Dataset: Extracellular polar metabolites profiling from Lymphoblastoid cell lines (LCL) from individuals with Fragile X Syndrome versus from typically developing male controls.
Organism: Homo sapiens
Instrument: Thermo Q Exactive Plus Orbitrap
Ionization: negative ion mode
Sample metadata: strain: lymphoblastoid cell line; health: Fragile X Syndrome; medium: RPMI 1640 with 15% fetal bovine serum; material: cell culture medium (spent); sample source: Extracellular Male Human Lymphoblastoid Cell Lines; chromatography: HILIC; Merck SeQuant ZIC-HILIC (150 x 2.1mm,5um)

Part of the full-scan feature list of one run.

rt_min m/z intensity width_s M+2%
5.59 293.127 5.8e4 4 -
5.59 226.092 5.6e4 7 -
5.59 225.097 5.5e4 6 -
5.59 265.084 5.3e4 6 -
5.59 221.154 5.3e4 6 -
5.59 238.109 5.3e4 4 -
5.59 221.068 4.9e4 3 -
5.59 497.168 4.5e4 4 -
5.61 115.075 2.4e5 126 -
5.61 114.933 1.5e5 16 -
5.61 339.123 1.4e5 18 -
5.61 320.100 6.0e4 4 -
5.61 243.955 6.0e4 6 -
5.61 282.034 5.3e4 3 -
5.61 464.022 5.1e4 10 -
5.61 231.005 4.5e4 3 -
5.63 114.018 2.8e5 20 -
5.63 123.019 2.4e5 7 -
5.63 101.023 2.0e5 17 -
5.63 581.109 1.8e5 18 -
5.63 245.945 1.2e5 4 -
5.63 226.969 1.1e5 4 -
5.63 82.953 9.9e4 7 -
5.63 231.099 9.8e4 7 -
5.63 273.111 9.5e4 7 -
5.63 287.126 8.6e4 4 -
5.63 289.102 8.1e4 17 -
5.63 270.111 7.5e4 7 -
5.63 256.095 6.9e4 4 -
5.63 283.131 6.6e4 6 -
5.63 290.116 6.4e4 4 -
5.63 262.095 6.3e4 4 -
5.63 235.073 6.2e4 10 -
5.63 320.127 5.6e4 4 -
5.63 245.079 5.2e4 6 -
5.64 295.034 1.0e5 17 -
5.66 160.051 4.1e5 16 -
5.66 146.035 4.0e5 20 -
5.66 99.019 4.0e5 100 -
5.66 217.083 3.7e5 18 -
5.66 152.045 3.2e5 7 -
5.66 97.039 2.9e5 20 -
5.66 155.009 2.6e5 13 -
5.66 111.055 2.6e5 18 -
5.66 74.023 2.3e5 113 -
5.66 97.057 2.1e5 9 -
5.66 226.830 2.0e5 10 -
5.66 131.041 1.9e5 8 -
5.66 110.043 1.7e5 13 -
5.66 151.050 1.3e5 6 -
5.66 116.034 1.2e5 16 -
5.66 265.148 1.2e5 20 -
5.66 466.074 9.6e4 21 -
5.66 509.146 8.1e4 26 -
5.66 559.115 7.9e4 13 -
5.66 268.998 7.4e4 4 -
5.66 442.040 5.8e4 11 26
5.66 408.090 8.9e4 14 -
5.68 161.082 3.9e5 7 -
5.68 200.057 3.4e5 7 -
5.68 164.045 3.4e5 6 -
5.68 108.038 3.1e5 7 -
5.68 191.057 3.0e5 6 -
5.68 239.105 3.0e5 6 -
5.68 230.104 2.1e5 7 -
5.68 226.073 1.9e5 7 -
5.68 243.100 1.8e5 9 -
5.68 84.044 1.8e5 17 -
5.68 223.073 1.8e5 6 -
5.68 241.084 1.7e5 11 -
5.68 264.100 1.5e5 4 -
5.68 266.116 1.4e5 4 -
5.68 268.095 1.3e5 4 -
5.68 232.083 1.3e5 4 -
5.68 230.068 1.2e5 7 -
5.68 246.099 1.1e5 4 -
5.68 258.099 1.1e5 4 -
5.68 223.083 9.3e4 4 -
5.68 238.084 8.9e4 6 -
5.68 240.100 8.6e4 7 -
5.68 221.104 8.6e4 4 -
5.68 250.085 8.3e4 4 -
5.68 617.099 8.0e4 13 -
5.68 263.105 7.5e4 6 -
5.68 253.121 7.5e4 4 -
5.68 266.089 7.4e4 4 -
5.68 271.095 7.0e4 4 -
5.68 309.122 7.0e4 4 -
5.68 241.120 7.0e4 4 -
5.68 271.131 6.7e4 4 -
5.68 321.121 6.6e4 4 -
5.68 242.068 6.4e4 4 -
5.68 224.058 6.3e4 4 -
5.68 242.079 6.3e4 4 -
5.68 234.099 6.3e4 4 -
5.68 283.058 6.2e4 4 -
5.68 260.079 6.1e4 3 -
5.68 318.122 5.9e4 4 -
5.70 317.045 3.7e5 11 -
5.70 267.073 2.1e5 16 -
5.70 181.954 1.4e5 21 -
5.70 312.998 1.0e5 14 -
5.70 327.180 7.6e4 4 -
5.73 183.970 2.0e5 20 -
5.73 267.953 9.6e4 24 -
5.73 468.069 8.3e4 4 -
5.73 238.127 7.2e4 7 -
5.73 340.126 6.0e4 4 -
5.73 248.007 5.7e4 4 -
5.73 227.971 7.5e4 8 -
5.75 315.050 2.7e5 12 -
5.75 128.050 2.6e5 6 -
5.75 128.014 2.3e5 14 -
5.75 130.091 1.8e5 6 -
5.75 206.012 1.4e5 6 -
5.75 396.116 6.8e4 8 -
5.75 290.988 6.4e4 4 -
5.76 411.127 4.4e4 16 -
5.77 204.017 1.1e5 10 -
5.77 248.582 8.9e4 4 -
5.77 310.097 7.6e4 4 -
5.77 317.101 5.3e4 13 -
5.80 138.066 2.4e5 8 -
5.80 111.055 2.3e5 50 -
5.80 164.071 1.9e5 11 -
5.80 100.039 1.9e5 7 -
5.80 174.077 1.6e5 4 -
5.80 113.034 1.6e5 8 -
5.80 146.054 1.5e5 7 -
5.80 279.048 8.9e4 4 -
5.80 227.972 6.9e4 6 -
5.80 248.007 6.7e4 6 -
5.80 245.079 6.5e4 4 -
5.80 228.052 6.0e4 4 -
5.80 269.079 4.5e4 4 -
5.80 283.068 1.5e5 18 -
5.80 333.006 6.8e4 11 -
5.82 86.023 4.1e5 107 -
5.82 96.008 4.0e5 28 -
5.82 165.076 2.7e5 18 -
5.82 117.019 2.6e5 7 -
5.82 94.003 2.5e5 6 -
5.82 183.067 2.5e5 6 -
5.82 156.056 1.4e5 6 -
5.82 135.970 1.2e5 89 -
5.82 89.014 1.2e5 10 -
5.82 236.094 6.1e4 4 -
5.82 280.057 5.0e4 6 -
5.83 294.120 4.8e4 6 -
5.85 116.070 4.1e5 16 -
5.85 129.091 2.1e5 125 -
5.85 101.059 1.9e5 120 -
5.85 302.000 1.8e5 24 -
5.85 184.960 9.8e4 76 -
5.85 77.968 8.9e4 101 -
5.85 89.031 7.7e4 10 -
5.85 221.154 5.1e4 24 -
5.87 226.952 1.4e5 11 -
5.87 205.159 1.4e5 99 -
5.87 178.071 1.0e5 7 -
5.87 221.973 7.3e4 4 -
5.87 255.981 4.4e4 10 -
5.87 301.042 6.9e4 10 -
5.89 295.055 1.2e5 10 -
5.89 190.009 1.0e5 9 -
5.89 354.107 7.1e4 9 -
5.89 277.013 4.5e4 11 -
5.89 231.006 4.3e4 6 -
5.92 150.038 1.0e5 10 -
5.92 80.010 6.1e4 27 -
5.92 136.998 5.2e4 9 -
5.92 276.016 5.1e4 7 -
5.92 203.978 4.9e4 6 -
5.92 367.897 4.7e4 9 -
5.92 299.068 8.9e4 6 -
5.94 239.059 2.3e5 14 -
5.94 176.001 1.8e5 13 -
5.94 100.039 1.8e5 91 -
5.94 229.007 1.6e5 9 -
5.94 188.093 1.1e5 58 -
5.94 197.082 1.0e5 50 -
5.94 185.111 9.1e4 89 -
5.94 162.892 8.8e4 83 -
5.94 248.972 8.0e4 20 -
5.94 215.093 7.5e4 6 -
5.94 168.040 7.1e4 40 -
5.94 123.030 5.7e4 16 -
5.94 127.022 5.5e4 6 -
5.94 132.922 5.4e4 9 -
5.94 72.992 5.3e4 9 -
5.94 121.059 4.6e4 13 -
5.94 149.054 4.6e4 6 -
5.96 225.064 1.5e5 8 -
5.96 245.971 1.1e5 10 -
5.96 126.986 8.8e4 13 -
5.96 164.065 5.6e4 9 -
5.96 274.074 5.5e4 9 -
5.99 116.034 1.1e5 17 -
5.99 180.988 9.2e4 86 -
5.99 233.021 8.9e4 9 -
